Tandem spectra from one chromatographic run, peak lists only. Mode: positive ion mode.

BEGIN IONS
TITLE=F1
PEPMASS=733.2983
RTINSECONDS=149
102.0544 34
110.0689 15
202.0811 28
230.0769 69
230.9834 15
231.0726 22
231.0936 17
245.0708 42
246.1502 15
248.1179 17
259.0941 50
270.1350 18
336.1245 16
343.0884 15
343.1731 17
349.1499 18
356.1198 18
359.1172 65
359.1755 21
374.1114 23
384.1001 23
398.1348 27
443.1517 17
453.1367 16
470.1657 24
471.1281 23
488.1620 100
489.1679 26
490.1553 25
549.1697 19
584.2291 19
590.7405 15
601.2487 48
602.1443 16
607.2673 16
733.2988 39
END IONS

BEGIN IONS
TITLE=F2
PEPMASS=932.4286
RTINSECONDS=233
120.0848 18
215.1389 31
245.1251 17
266.1669 19
350.1125 18
440.1791 19
492.2445 19
560.1433 20
587.9127 20
665.5288 17
669.7406 18
676.2745 17
678.2507 20
700.4053 19
718.1829 17
755.4169 17
765.9490 17
836.4521 20
843.1236 100
843.3811 74
843.5007 18
843.6222 42
843.8766 31
844.1264 48
844.3721 17
844.6357 17
844.7098 17
844.8635 22
845.5998 17
871.8606 19
883.4976 19
926.3586 17
929.3797 18
929.4271 26
929.4974 33
930.4343 17
END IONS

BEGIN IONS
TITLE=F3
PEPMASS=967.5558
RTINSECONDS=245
200.1421 6
227.1026 6
228.1332 14
229.1383 7
230.1148 13
230.1392 6
298.1732 7
342.2011 15
343.1898 7
344.2076 8
379.2359 6
414.2819 7
440.2834 24
441.2795 8
442.2860 6
456.2298 6
475.2711 8
525.3052 6
527.2809 100
528.2870 23
529.2823 8
538.3255 10
625.3668 6
626.3434 14
638.3825 7
639.3774 6
697.9615 6
719.4375 7
720.4341 21
721.4284 9
737.4532 26
738.4476 16
739.4313 13
740.4428 5
932.1583 6
967.5504 28
END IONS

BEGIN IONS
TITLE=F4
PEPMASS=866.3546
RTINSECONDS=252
199.1078 14
227.1012 100
228.1101 11
313.1557 21
328.1599 13
329.1645 9
346.1804 12
353.1509 7
374.1703 42
375.1758 17
381.1426 6
407.1542 6
425.1664 21
426.1654 6
494.3329 6
521.2393 6
526.2131 18
527.2205 8
536.1974 17
537.2014 7
539.2499 39
540.2482 21
541.2567 7
554.2094 75
554.2786 7
555.2120 34
604.2833 6
640.2906 6
673.2762 11
701.2745 34
702.2756 12
848.3553 9
860.8694 6
861.8758 6
862.1205 6
862.1764 6
END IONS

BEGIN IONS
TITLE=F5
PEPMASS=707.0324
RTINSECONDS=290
120.0818 47
135.9520 16
136.0679 13
152.0571 15
159.0884 14
185.1195 15
188.0657 13
188.1066 35
216.0924 13
229.1153 15
229.1537 100
230.1583 16
235.1076 15
244.0983 14
246.0901 22
253.1091 14
255.2070 14
260.1755 13
290.9344 13
300.1164 15
300.2167 14
301.1677 13
315.1672 14
318.1430 15
338.1432 13
345.1574 22
347.1508 13
373.1818 15
397.1614 16
407.1256 17
437.2814 17
443.1957 15
473.3157 13
528.2928 14
544.9714 13
572.9899 13
END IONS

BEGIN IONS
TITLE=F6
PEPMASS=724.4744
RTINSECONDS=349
84.0824 6
102.0555 5
141.1037 6
146.9916 5
166.0658 6
184.0753 8
185.1384 6
201.1276 6
227.2015 6
228.1253 6
232.0906 5
235.1045 6
249.1242 6
253.1944 6
266.0406 6
267.1441 6
285.1282 6
295.1403 6
300.1646 5
303.1234 7
304.1209 6
310.2606 8
314.2326 5
320.1521 6
394.8812 5
409.2299 5
419.2474 7
437.1150 5
437.1930 100
437.2635 5
438.1978 39
439.2016 12
466.2238 5
513.7864 6
616.1912 5
622.4045 5
END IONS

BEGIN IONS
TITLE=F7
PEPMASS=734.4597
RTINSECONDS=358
120.0813 7
151.0880 6
173.1238 9
184.0727 10
185.1682 6
186.1514 8
187.1454 7
199.1786 8
201.0881 8
214.1536 7
221.0887 7
224.8853 7
241.0796 6
294.1917 8
318.1882 8
321.1737 6
346.8546 6
359.1983 6
363.9459 8
396.1305 8
400.9123 7
425.2603 7
426.6716 7
436.9364 6
437.1922 100
437.2813 7
438.1966 30
439.1884 14
440.2022 7
468.2219 7
490.3063 6
503.8812 6
518.2570 6
544.7811 7
547.9547 6
632.2778 8
END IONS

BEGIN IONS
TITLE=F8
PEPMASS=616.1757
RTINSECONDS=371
85.0696 9
109.1034 9
121.0978 9
134.9548 9
135.0056 9
148.0539 13
166.1376 9
205.1080 9
213.7756 15
217.1897 9
263.1531 14
283.0189 28
301.0297 12
335.0911 9
337.2743 100
337.3400 10
338.1249 11
338.2749 16
359.2737 13
367.3555 9
403.9191 13
421.0851 10
437.1904 11
459.2665 12
503.2656 10
532.8716 10
543.1545 12
545.3613 9
557.1589 37
558.1588 14
565.1276 10
575.2285 10
587.1950 9
596.1694 9
607.0619 11
616.1733 85
END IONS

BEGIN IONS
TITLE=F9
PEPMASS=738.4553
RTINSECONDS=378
104.0473 9
104.1081 8
120.0672 7
159.0910 6
173.0519 8
173.1278 7
180.9805 9
183.1074 9
188.0631 6
195.0039 7
200.1000 6
215.1935 8
229.9787 8
241.9447 7
249.8528 7
252.9669 6
272.1353 9
291.1143 8
311.1290 9
320.1559 8
321.2025 11
323.1828 7
323.2224 7
324.2523 6
325.1083 8
325.1764 7
326.1450 7
361.2699 8
391.0945 7
413.6859 7
423.1929 6
437.1922 100
438.1961 40
474.2490 8
585.3615 11
709.0978 7
END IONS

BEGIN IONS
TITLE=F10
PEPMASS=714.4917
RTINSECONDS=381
109.1034 3
119.0829 3
129.1009 3
135.0771 3
149.1322 3
159.0306 4
176.0615 3
184.0742 3
185.0761 3
195.0231 3
229.1502 3
230.7690 3
248.3090 3
252.2641 6
253.2671 4
253.2924 4
264.2742 3
266.2578 3
282.2781 100
283.1110 3
283.2820 30
284.2909 4
300.2906 23
301.0951 3
301.2924 4
303.1267 3
360.0501 3
386.1446 4
398.3371 3
415.2314 3
436.7575 3
437.1902 16
438.1966 4
465.0354 3
593.4155 3
616.1922 4
END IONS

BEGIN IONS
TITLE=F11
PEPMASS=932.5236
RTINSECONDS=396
146.9828 2
184.0711 2
459.2463 16
460.2505 4
496.3451 2
518.3207 100
518.4214 2
519.3230 28
519.4098 3
520.3235 2
578.2598 3
667.2635 2
END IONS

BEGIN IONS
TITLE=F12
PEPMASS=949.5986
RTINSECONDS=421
105.1125 4
149.1323 4
216.0585 6
231.0955 5
310.3091 7
311.1641 5
315.1462 4
418.1534 4
425.2518 5
443.2518 12
444.2617 5
445.2622 5
446.2980 8
464.3106 42
472.2742 5
480.3453 7
480.3864 8
481.3521 6
482.3625 22
483.3684 9
484.3578 7
486.2940 100
487.2980 23
488.3120 10
489.3091 5
507.2695 4
508.2922 5
508.3779 7
509.3625 5
509.4253 6
530.3522 5
531.3566 8
532.3539 5
659.3693 5
724.5318 4
725.3614 5
END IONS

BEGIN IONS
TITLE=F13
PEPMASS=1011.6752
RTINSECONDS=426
104.1058 10
105.1084 8
141.9479 5
184.0741 5
194.8705 4
207.9980 8
224.0157 4
282.0519 4
328.2195 4
348.3668 4
450.7437 5
469.2548 4
483.4111 5
491.3852 4
506.3611 6
508.2704 6
508.3725 10
510.3439 7
522.5923 6
524.2478 4
530.3606 17
531.3575 7
544.3246 5
545.6260 4
546.3227 7
547.7780 5
548.2972 7
548.3706 100
549.3751 30
549.4285 5
550.3679 10
555.2614 6
558.3103 4
637.2712 4
769.6179 5
846.0120 5
END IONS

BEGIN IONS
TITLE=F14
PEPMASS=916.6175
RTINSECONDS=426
104.1182 17
131.0712 13
155.0054 15
164.9483 13
178.0932 14
184.0851 16
240.1299 15
261.1608 18
280.2940 28
283.0242 13
292.2990 12
308.2184 12
310.2949 13
344.2126 14
367.3899 12
382.0969 12
406.1314 12
410.2843 12
411.2794 14
434.3060 11
435.3132 12
452.3109 37
453.3162 12
454.3181 20
464.3117 100
465.3178 50
467.3362 11
471.2852 12
519.3482 15
544.3220 15
545.0735 12
570.3576 29
637.5573 12
667.3202 13
769.5761 17
818.4748 13
END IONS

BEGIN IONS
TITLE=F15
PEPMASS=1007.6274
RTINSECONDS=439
106.0501 4
146.9821 2
184.0735 31
185.0737 3
216.0641 2
259.0099 3
341.3038 27
342.3031 14
342.3547 2
343.3659 2
354.3027 2
421.2692 3
422.2714 4
464.3103 16
464.3763 2
464.4044 2
466.5121 2
480.2917 2
482.3238 100
483.3250 29
484.3281 9
485.3471 3
504.3032 6
505.3106 4
507.3607 2
524.3038 4
524.3704 53
524.4554 2
525.3736 20
526.2907 18
526.3814 8
527.2879 6
528.2977 3
546.3620 2
547.3622 3
1007.6266 4
END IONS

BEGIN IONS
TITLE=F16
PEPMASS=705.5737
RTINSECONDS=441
47.9083 7
51.9113 9
143.8657 7
149.1226 6
183.8802 6
184.0737 100
185.0728 7
191.0105 7
233.1641 8
267.2906 8
306.9879 6
311.7991 6
314.8781 6
316.0255 7
339.2958 6
364.2810 94
365.1422 6
365.2867 25
366.2863 13
367.2300 6
407.3183 6
437.1902 6
465.2283 6
466.2556 8
488.3232 6
497.2711 6
505.2256 9
526.2828 17
547.3596 8
592.2576 9
604.2590 6
646.2050 9
646.3161 9
651.3544 8
685.5604 6
703.5726 7
END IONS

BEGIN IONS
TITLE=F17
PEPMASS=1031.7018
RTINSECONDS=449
86.0590 10
86.0988 13
104.1088 8
184.0743 13
199.1088 9
249.1214 8
274.1165 10
286.7355 8
367.3234 14
448.2616 9
488.3852 10
489.0224 9
508.3482 15
509.3404 9
512.2951 10
516.2143 10
524.3695 100
525.3732 36
526.3680 15
528.0469 8
528.8969 8
530.3314 9
546.3553 33
560.4033 9
563.3178 10
564.3254 9
569.2834 19
572.3589 9
619.1367 10
639.2709 8
703.6829 8
728.5104 11
751.8223 11
810.9523 10
816.4810 9
968.5905 9
END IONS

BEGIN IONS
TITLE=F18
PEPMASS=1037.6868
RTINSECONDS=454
104.1048 11
184.0751 8
369.2442 12
389.2450 8
439.2126 10
464.2989 10
469.3369 11
473.3116 9
504.5600 11
509.7171 9
510.2935 9
510.3861 14
511.2914 8
513.2878 9
532.3729 17
533.3743 14
546.3370 9
546.3826 11
548.2576 10
550.3768 8
551.3823 9
570.2692 9
572.3052 9
572.3670 100
572.4479 11
573.3706 15
573.4125 14
574.3739 16
576.9226 9
578.2651 10
632.3682 11
792.2438 9
792.5292 8
860.4650 10
896.9503 9
1033.6461 16
END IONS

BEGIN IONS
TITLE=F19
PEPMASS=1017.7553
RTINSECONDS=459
104.1086 38
105.1099 16
130.0649 16
170.9973 11
175.1291 11
204.0674 16
215.1409 18
216.1363 14
252.1423 12
337.1022 11
354.3434 12
471.2978 12
473.2987 12
474.3022 11
491.8259 12
508.3785 77
509.3839 15
510.2825 11
510.3877 100
511.3926 35
512.1972 13
515.3476 11
523.2242 14
524.3810 11
530.3555 40
532.1974 11
532.3710 24
533.3993 23
536.3163 21
541.9731 11
550.3811 23
551.3710 17
558.2821 11
558.3807 15
741.0569 11
1017.7587 27
END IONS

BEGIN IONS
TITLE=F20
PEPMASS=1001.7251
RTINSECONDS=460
86.0976 4
104.1087 13
124.0136 4
158.0121 4
173.0230 4
216.0515 4
300.6849 5
338.3447 4
339.3395 4
427.0618 4
440.4588 5
471.2772 6
477.3028 4
490.9710 4
492.3400 21
493.3456 7
508.3781 27
509.3850 16
510.2946 11
510.3891 100
511.3936 25
511.4688 4
512.2961 6
514.3206 31
515.3390 5
532.3702 11
533.3751 10
536.3147 8
649.6049 5
688.2900 4
740.1967 4
768.6009 4
769.5900 4
769.6786 5
771.5051 4
832.6281 4
END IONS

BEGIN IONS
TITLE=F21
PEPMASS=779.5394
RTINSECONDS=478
148.8970 6
174.0234 6
184.0070 6
184.0721 28
185.1385 5
197.0774 6
199.9932 5
217.1576 6
226.9471 6
255.2072 5
270.9724 5
320.3231 5
331.0926 5
332.1171 6
338.3444 5
361.2773 8
368.2021 5
377.2621 10
378.2590 6
389.3040 5
397.3899 5
401.2662 100
402.2661 54
403.2788 6
421.2690 6
425.2516 11
427.2818 19
428.2852 13
429.2132 6
433.3125 6
497.2858 5
499.3092 5
544.5263 7
552.3192 5
633.8737 7
775.5306 5
END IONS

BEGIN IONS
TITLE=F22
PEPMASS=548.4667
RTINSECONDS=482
88.0770 6
102.0917 6
105.1084 5
107.0843 6
112.9638 5
119.0879 5
124.9940 6
132.1042 5
135.1096 5
136.0516 6
169.1386 5
181.8292 5
184.0734 8
186.0674 6
197.1164 5
219.1744 39
243.1334 5
259.1715 8
260.1819 5
270.1221 6
270.2776 100
270.3214 5
271.2827 23
271.3094 6
271.3389 6
288.2902 11
289.2886 5
303.1858 5
319.1996 6
341.1987 5
447.3485 5
487.3132 6
492.4011 5
504.3857 5
505.3370 5
548.4641 22
END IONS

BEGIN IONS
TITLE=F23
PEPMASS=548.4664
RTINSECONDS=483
61.9790 8
69.0000 10
98.0689 9
107.9707 7
119.0828 9
141.0791 12
171.1352 9
181.1517 8
181.1704 9
184.0732 17
190.1570 8
192.0807 11
206.1258 8
219.1728 52
220.1742 13
222.1305 11
233.1792 10
235.2022 8
243.0963 8
259.1721 17
260.1709 8
270.2778 100
271.2813 19
272.2763 11
286.2742 8
288.2884 17
291.1516 8
302.0862 9
303.1889 10
304.2009 7
310.0745 8
319.1962 7
373.3635 8
441.4818 8
463.2137 9
548.4692 26
END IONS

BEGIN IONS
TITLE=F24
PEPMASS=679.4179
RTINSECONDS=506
116.0568 2
155.0700 2
169.1905 2
184.0728 9
185.0771 3
227.0400 2
267.1217 2
268.1218 2
295.7181 2
321.2337 2
322.2408 2
323.2509 2
325.1856 4
334.6943 2
349.2108 7
350.2604 2
353.2707 2
362.6770 2
376.7692 2
379.2750 2
380.2784 2
425.4863 2
434.1884 2
445.2030 2
488.0336 2
496.4397 2
502.9853 3
505.3152 2
530.3560 2
546.3233 2
564.9156 2
629.2531 2
639.0546 2
645.5890 2
677.4000 4
679.4174 100
END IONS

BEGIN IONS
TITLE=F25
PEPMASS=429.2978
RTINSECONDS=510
94.0709 11
101.0220 12
104.0594 9
122.0974 11
122.1150 10
122.9798 10
157.0964 9
186.1379 14
188.1503 9
198.1001 7
261.0902 9
265.9824 9
270.0928 5
285.1486 7
287.1359 6
295.1473 9
299.1462 7
309.0987 7
343.2618 12
363.3547 8
384.2333 9
420.2088 7
426.4008 10
427.2906 14
429.2970 100
END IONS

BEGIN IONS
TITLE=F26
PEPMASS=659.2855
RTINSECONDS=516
104.0392 2
125.0030 2
134.0374 3
135.1236 3
138.0508 3
159.1236 2
184.0745 3
215.8911 3
267.1184 3
282.7971 3
300.1098 3
305.2386 2
316.6656 3
337.1938 2
339.0323 3
355.2199 3
375.2212 4
376.2361 4
385.3253 3
393.0863 3
441.2982 2
515.9385 2
516.8601 2
527.0786 3
527.1887 3
528.1912 2
529.1983 2
581.2402 2
582.2562 5
583.2550 7
616.1129 2
635.0457 3
638.3272 2
639.3177 5
640.3029 3
659.2861 100
END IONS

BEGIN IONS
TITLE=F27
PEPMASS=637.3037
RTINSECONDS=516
83.0493 11
86.0977 5
117.0719 5
136.0378 6
147.1156 14
153.1205 6
189.1661 5
198.1366 6
227.0460 6
239.0466 11
260.9811 6
277.0765 5
283.0981 6
295.1088 7
299.1292 6
313.1169 10
333.1795 6
337.0216 40
338.0304 6
355.0289 8
369.1794 11
393.0880 59
394.0844 10
429.2958 6
449.1462 6
469.1231 18
525.1813 47
526.1825 18
527.1855 9
575.6630 5
578.6717 5
580.7393 5
581.2430 100
582.2449 52
583.2444 17
637.3041 26
END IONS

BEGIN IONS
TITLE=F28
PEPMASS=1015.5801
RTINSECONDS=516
86.0977 5
104.1071 4
140.0738 3
184.0745 7
299.0810 4
328.1046 4
339.3911 4
373.1470 4
375.1618 4
375.2229 8
376.3108 5
377.3318 4
379.2800 25
380.2881 7
391.1535 5
438.4715 4
444.2304 4
501.3463 4
509.5916 4
528.5400 5
586.4074 4
637.3048 8
658.7828 4
659.2844 100
659.4142 4
660.2895 49
662.3047 6
663.2343 4
667.9371 4
700.3115 6
735.5320 7
768.5750 6
819.6133 3
850.6621 4
958.5380 4
981.5820 4
END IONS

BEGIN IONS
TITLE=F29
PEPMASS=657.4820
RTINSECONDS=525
116.0674 6
159.0735 6
180.0992 8
189.1579 5
219.9848 6
221.0386 7
245.1245 6
258.8179 7
266.1738 7
271.0248 5
289.8845 8
299.0569 7
311.1432 6
326.9209 6
336.8434 6
339.2875 15
340.2926 6
341.3348 6
345.2389 6
351.2260 100
351.2820 7
352.2330 28
352.8485 6
355.1225 5
387.2866 7
399.2189 7
421.2005 8
423.2379 5
448.2406 7
455.2329 7
528.3389 6
537.2081 6
576.4310 7
598.2054 6
638.3159 6
654.4123 7
END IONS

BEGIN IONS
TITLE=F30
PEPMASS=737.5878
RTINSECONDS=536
136.0771 5
146.9814 4
151.8978 4
162.9096 5
177.9870 5
184.0738 40
185.0761 7
216.7943 4
237.1205 4
281.0812 5
285.2415 7
289.8642 4
298.8161 4
340.2886 5
347.1879 5
364.2797 6
365.3016 100
366.3063 17
367.2679 4
367.3042 9
369.2478 6
381.1454 5
393.2966 14
395.2751 66
395.3568 5
396.2766 16
397.1638 5
535.5067 5
549.4915 4
556.5269 4
591.4127 6
679.3843 5
681.4905 5
682.4807 4
683.5023 9
737.5850 12
END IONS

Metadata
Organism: Homo sapiens
Mass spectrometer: maXis
This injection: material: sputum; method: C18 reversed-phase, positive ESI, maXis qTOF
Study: Cross Sectional CF Sputum Samples
Accession: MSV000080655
